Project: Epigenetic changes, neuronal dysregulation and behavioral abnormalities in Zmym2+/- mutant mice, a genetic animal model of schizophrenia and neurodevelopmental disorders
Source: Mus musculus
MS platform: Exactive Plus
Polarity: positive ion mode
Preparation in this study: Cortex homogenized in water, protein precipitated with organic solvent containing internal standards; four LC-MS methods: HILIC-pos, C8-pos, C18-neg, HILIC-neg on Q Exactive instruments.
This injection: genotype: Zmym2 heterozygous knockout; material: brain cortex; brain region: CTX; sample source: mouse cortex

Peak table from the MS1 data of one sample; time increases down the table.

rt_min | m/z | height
7.52 | 821.696 | 4.9e5
7.52 | 509.457 | 2.5e5
7.52 | 467.409 | 2.0e5
7.52 | 481.425 | 1.8e5
7.52 | 257.226 | 1.6e5
7.52 | 500.431 | 1.4e5
7.52 | 568.494 | 1.4e5
7.52 | 512.467 | 1.4e5
7.52 | 655.335 | 1.2e5
7.52 | 668.546 | 1.2e5
7.52 | 483.441 | 1.1e5
7.52 | 551.467 | 9.8e4
7.52 | 439.415 | 9.0e4
7.52 | 595.493 | 8.5e4
7.52 | 273.257 | 7.9e4
7.52 | 572.489 | 7.7e4
7.52 | 586.468 | 7.1e4
7.52 | 453.394 | 1.9e5
7.52 | 710.593 | 1.3e5
7.52 | 808.549 | 1.0e5
7.52 | 491.446 | 8.6e4
7.52 | 738.588 | 8.0e4
7.52 | 593.514 | 7.6e4
7.52 | 472.436 | 3.9e5
7.52 | 469.425 | 1.8e5
7.52 | 455.409 | 1.6e5
7.52 | 668.581 | 1.3e5
7.52 | 535.472 | 1.2e5
7.52 | 612.484 | 1.1e5
7.52 | 509.420 | 1.1e5
7.52 | 486.379 | 9.8e4
7.52 | 413.326 | 9.7e4
7.52 | 820.698 | 9.5e4
7.52 | 467.371 | 9.5e4
7.52 | 565.482 | 9.0e4
7.52 | 540.426 | 8.9e4
7.52 | 750.507 | 8.1e4
7.52 | 780.517 | 8.0e4
7.52 | 684.541 | 7.1e4
7.53 | 558.473 | 7.7e4
